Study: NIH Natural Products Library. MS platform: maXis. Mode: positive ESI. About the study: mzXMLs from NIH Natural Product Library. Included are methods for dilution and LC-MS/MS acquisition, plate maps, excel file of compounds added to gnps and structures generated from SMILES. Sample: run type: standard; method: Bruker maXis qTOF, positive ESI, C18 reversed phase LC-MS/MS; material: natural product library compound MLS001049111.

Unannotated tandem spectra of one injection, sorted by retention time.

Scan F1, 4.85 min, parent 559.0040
125.055|0.466  165.045|0.398  177.053|0.424  192.029|0.347  233.069|0.373  234.035|0.678  240.096|0.390  290.070|0.347
303.119|0.381  313.078|0.347  325.091|1.000  326.093|0.381  335.139|0.373  339.178|0.432  369.093|0.390  403.136|0.508
415.137|0.602  434.187|0.390  439.825|0.390  458.122|0.373  540.247|0.356  557.353|0.347

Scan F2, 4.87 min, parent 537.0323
135.055|0.081  147.056|0.080  157.025|0.068  163.123|0.063  202.016|0.096  213.100|0.112  217.096|0.107  244.109|0.068
257.087|0.132  276.064|0.066  308.175|0.066  336.170|0.089  337.087|0.082  337.170|0.069  347.099|0.218  358.152|1.000
359.154|0.385  386.142|0.275  387.151|0.126  403.172|0.802  404.160|0.740  405.163|0.231

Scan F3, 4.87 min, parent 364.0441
105.055|0.242  119.058|0.372  131.070|0.220  133.039|1.000  133.081|0.206  135.053|0.677  147.055|0.883  148.060|0.229
161.033|0.556  163.124|0.224  164.122|0.229  174.134|0.220  175.090|0.390  179.048|0.381  189.104|0.731  200.978|0.229
205.199|0.233  226.105|0.215  244.111|0.197  247.038|0.224  250.114|0.273  319.139|0.193

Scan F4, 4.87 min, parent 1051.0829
174.051|0.025  347.098|0.036  358.152|0.151  359.153|0.037  364.163|0.022  386.144|0.117  387.149|0.032  403.172|0.116
404.159|0.098  405.159|0.020  537.210|1.000  538.213|0.305  539.213|0.076

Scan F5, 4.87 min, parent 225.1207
100.109|0.317  101.951|0.275  135.044|0.317  136.099|0.208  142.181|0.217  143.120|1.000  144.108|0.350  149.011|0.300
151.051|0.258  177.090|0.408  191.089|0.258  208.111|0.250  210.109|0.408  219.991|0.292

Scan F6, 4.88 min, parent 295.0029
103.053|0.571  119.060|0.467  120.079|0.467  147.055|0.908  148.062|1.000  159.010|0.886  163.117|0.473  173.109|0.777
177.023|0.359  184.002|0.370  188.041|0.707  191.012|0.446  203.016|0.473  209.028|0.440  217.996|0.766  219.081|0.853
220.019|0.364  228.082|0.522  229.031|0.647  247.036|0.500  262.022|0.429  280.031|0.408

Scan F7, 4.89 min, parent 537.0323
119.061|0.077  147.056|0.092  157.021|0.069  174.051|0.122  213.062|0.087  213.100|0.126  214.046|0.066  217.097|0.120
244.106|0.127  257.089|0.137  294.078|0.059  336.167|0.105  337.081|0.117  347.099|0.146  358.152|1.000  359.152|0.289
360.157|0.062  386.147|0.267  392.122|0.065  403.172|0.788  404.157|0.758  405.159|0.161

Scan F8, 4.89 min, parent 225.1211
100.112|1.000  113.054|0.331  113.081|0.279  133.108|0.434  135.121|0.257  143.116|0.779  160.997|0.323  168.065|0.316
171.937|0.323  211.114|0.368

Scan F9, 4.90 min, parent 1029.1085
106.068|0.060  117.044|0.066  146.057|0.072  147.057|0.118  163.121|0.085  189.103|0.087  191.116|0.094  217.096|0.243
218.098|0.112  244.107|0.291  245.111|0.060  279.110|0.097  293.163|0.074  308.171|0.179  319.144|0.055  325.113|0.068
336.169|1.000  337.171|0.207  338.178|0.092  364.165|0.685  365.166|0.250  553.665|0.055

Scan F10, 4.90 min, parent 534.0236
133.040|0.118  147.054|0.127  161.037|0.126  163.125|0.139  174.049|0.128  189.098|0.083  213.103|0.111  217.097|0.114
244.107|0.218  257.085|0.245  276.068|0.082  279.066|0.096  294.072|0.072  336.170|0.157  337.089|0.085  347.098|0.113
358.151|1.000  359.149|0.131  386.145|0.184  403.170|0.816  404.157|0.526  405.160|0.218

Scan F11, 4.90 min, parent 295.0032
134.068|0.377  145.082|0.370  146.093|0.580  146.170|0.464  147.050|0.667  148.066|0.565  158.090|0.398  175.064|0.442
176.040|0.413  182.056|0.478  186.017|0.370  189.107|0.384  191.115|0.406  196.079|0.435  210.072|0.442  218.000|0.957
219.081|0.725  247.032|1.000  248.036|0.384  261.048|0.565  262.021|0.391  265.055|0.377

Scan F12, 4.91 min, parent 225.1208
100.109|0.627  124.133|1.000  130.954|0.916  143.119|0.763  143.955|0.356  145.139|0.746  162.901|0.559  209.008|0.576
209.123|0.780

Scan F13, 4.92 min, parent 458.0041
114.970|0.461  124.009|0.441  128.067|0.510  128.096|0.549  130.088|0.843  142.081|0.755  143.086|0.529  148.991|0.549
174.002|0.451  181.098|0.471  242.086|0.451  262.017|0.500  266.999|0.451  279.101|1.000  325.083|0.471  337.091|0.481
383.066|0.637  391.167|0.540  418.155|0.824  436.109|0.618  436.180|0.471  437.175|0.814

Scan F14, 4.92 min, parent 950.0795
135.046|0.092  147.053|0.111  191.124|0.106  217.094|0.247  218.099|0.097  244.107|0.427  245.113|0.114  279.112|0.096
293.165|0.105  308.173|0.085  325.116|0.168  326.124|0.128  336.168|1.000  337.169|0.221  338.181|0.079  364.165|0.725
365.168|0.296  407.098|0.083  436.187|0.080  480.135|0.165  517.234|0.112  559.182|0.083

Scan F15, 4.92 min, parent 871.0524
112.075|0.021  128.071|0.084  130.086|0.049  142.085|0.033  170.081|0.129  171.085|0.021  279.100|0.099  348.123|0.053
358.126|0.112  359.125|0.024  362.173|0.047  390.168|0.143  391.170|0.050  418.162|0.104  419.164|0.038  436.174|1.000
437.176|0.286  438.180|0.048

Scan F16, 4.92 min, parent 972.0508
175.059|0.072  213.067|0.074  246.047|0.074  265.071|0.076  310.786|0.085  327.960|0.086  347.081|0.111  358.146|0.120
386.138|0.214  386.934|0.074  399.245|0.071  403.169|0.108  404.160|0.099  430.429|0.083  458.161|0.100  460.147|0.071
480.132|0.126  492.128|0.069  493.228|0.069  537.208|1.000  538.213|0.666  539.208|0.076

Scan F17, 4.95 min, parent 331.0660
108.053|0.090  119.060|0.127  124.988|0.073  126.949|0.042  128.075|0.086  130.042|0.088  133.077|0.138  135.040|0.096
136.996|0.083  140.070|0.096  160.085|1.000  161.090|0.155  186.843|0.035  209.206|0.065  233.065|0.063  263.027|0.069
271.159|0.069

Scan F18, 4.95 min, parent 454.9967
128.071|0.509  129.070|0.353  142.085|0.723  166.018|0.652  184.028|1.000  202.037|0.344  223.077|0.357  251.014|0.322
252.116|0.312  279.100|0.683  280.103|0.379  340.124|0.344  358.119|0.647  362.173|0.330  365.067|0.366  381.057|0.312
390.168|0.790  418.162|0.348  419.174|0.335  436.176|0.812  437.160|0.303  446.125|0.375

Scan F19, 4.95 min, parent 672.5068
126.094|0.100  128.070|0.107  130.081|0.073  170.080|0.139  266.080|0.082  279.099|0.113  337.033|0.079  358.120|0.106
363.182|0.090  390.172|0.199  418.163|0.119  436.175|0.480  437.176|0.200  458.154|1.000  459.158|0.226  474.123|0.640
475.122|0.082  492.128|0.450  493.132|0.376  494.137|0.148  510.144|0.202  511.140|0.082

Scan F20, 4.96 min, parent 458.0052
114.054|0.257  124.093|0.248  126.088|0.365  128.069|0.583  130.087|0.470  137.984|0.274  142.084|1.000  166.016|0.304
170.078|0.552  180.093|0.239  184.026|0.470  279.105|0.652  281.080|0.239  305.051|0.352  306.015|0.243  323.073|0.261
341.069|0.243  383.070|0.300  390.152|0.365  391.172|0.270  419.174|0.239  436.173|0.474

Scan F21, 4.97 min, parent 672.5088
112.078|0.110  130.089|0.108  142.086|0.249  170.081|0.229  279.100|0.209  348.124|0.168  390.168|0.118  418.164|0.114
419.175|0.114  433.312|0.122  436.171|0.718  437.181|0.132  441.216|0.148  458.155|1.000  459.157|0.264  474.126|0.570
475.128|0.128  480.153|0.170  492.133|0.665  493.135|0.280  510.146|0.193  511.146|0.152

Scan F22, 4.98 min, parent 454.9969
117.046|0.369  124.075|0.325  128.070|1.000  137.987|0.280  142.089|0.357  143.092|0.280  166.016|0.318  184.030|0.554
202.037|0.458  251.102|0.318  256.015|0.299  265.032|0.293  279.100|0.605  321.074|0.306  336.179|0.287  347.123|0.344
362.163|0.446  362.190|0.357  368.123|0.287  382.053|0.293  390.166|0.325  436.177|0.580

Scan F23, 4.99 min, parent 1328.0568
259.050|0.048  370.873|0.076  436.167|0.086  457.935|0.064  458.156|1.000  458.561|0.063  459.159|0.434  459.239|0.055
460.159|0.155  461.806|0.047  474.134|0.062  480.133|0.160  481.127|0.048  482.153|0.048  654.647|0.050  767.326|0.053
895.302|0.059  896.295|0.053  931.277|0.078  933.280|0.048  937.194|0.052  1108.420|0.060

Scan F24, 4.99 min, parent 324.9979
103.052|0.075  115.053|0.057  121.024|0.052  132.050|0.061  133.062|0.075  140.922|0.067  144.986|0.072  145.067|0.060
147.045|0.064  155.063|0.069  155.137|0.083  160.050|0.126  161.060|0.343  189.050|0.914  190.059|0.115  198.108|0.055
204.094|0.057  216.893|0.067  219.062|0.092  224.077|0.060  247.058|1.000  248.061|0.112

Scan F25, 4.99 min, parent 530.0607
147.059|0.087  163.117|0.089  187.107|0.093  307.075|0.093  309.209|0.093  315.070|0.157  316.192|0.087  320.072|0.087
321.055|0.081  323.034|0.128  331.039|0.110  335.016|0.081  340.183|0.087  341.079|0.106  395.434|0.114  404.122|0.296
445.182|1.000  446.184|0.362  458.046|0.103  474.123|0.089  490.107|0.081  492.143|0.081

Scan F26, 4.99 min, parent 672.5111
114.055|0.386  128.076|0.406  224.936|0.436  243.054|0.406  247.051|0.544  251.090|0.426  267.071|0.564  301.115|0.396
334.885|0.544  345.220|0.386  347.086|0.406  401.113|0.456  437.173|1.000  458.159|0.792  459.165|0.386  474.126|0.762
480.115|0.644  493.142|0.733  505.603|0.426  510.149|0.525  531.085|0.406  670.369|0.505

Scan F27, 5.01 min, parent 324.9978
103.055|0.026  105.071|0.026  115.053|0.108  117.072|0.076  127.058|0.029  130.072|0.026  132.057|0.037  132.100|0.027
133.065|0.062  133.990|0.027  134.068|0.026  144.056|0.036  155.064|0.042  160.054|0.078  161.059|0.295  168.135|0.026
189.054|1.000  190.056|0.090  219.061|0.064  226.141|0.032  247.057|0.452  248.063|0.097

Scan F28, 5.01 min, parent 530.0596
153.096|0.155  157.089|0.162  184.022|0.141  185.028|0.175  223.089|0.151  265.095|0.158  293.030|0.155  295.266|0.189
311.369|0.182  315.073|0.192  316.079|0.300  333.059|0.141  333.090|0.593  334.080|0.148  345.127|0.172  358.110|0.145
404.121|0.609  405.126|0.266  428.739|0.158  445.182|1.000  446.186|0.552  447.202|0.320

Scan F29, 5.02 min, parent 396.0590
107.065|0.480  108.066|0.917  119.059|0.613  121.070|0.294  128.051|0.225  128.076|0.274  133.039|0.431  135.058|0.466
139.856|0.309  147.052|0.824  148.055|0.422  155.050|0.284  159.900|0.245  163.120|0.824  176.051|0.230  179.047|0.726
189.100|1.000  217.092|0.554  244.104|0.265  265.052|0.274  309.080|0.235  353.072|0.309

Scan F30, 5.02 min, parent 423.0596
137.078|0.322  146.018|0.374  159.976|0.565  189.021|0.313  189.108|0.330  199.017|0.296  200.936|0.304  222.899|0.313
228.987|0.304  229.054|0.304  235.057|0.287  236.915|0.391  253.116|0.374  263.774|0.469  265.102|1.000  268.915|0.313
275.086|0.235  289.996|0.330  293.099|0.313  344.089|0.496  349.173|0.287  387.072|0.348
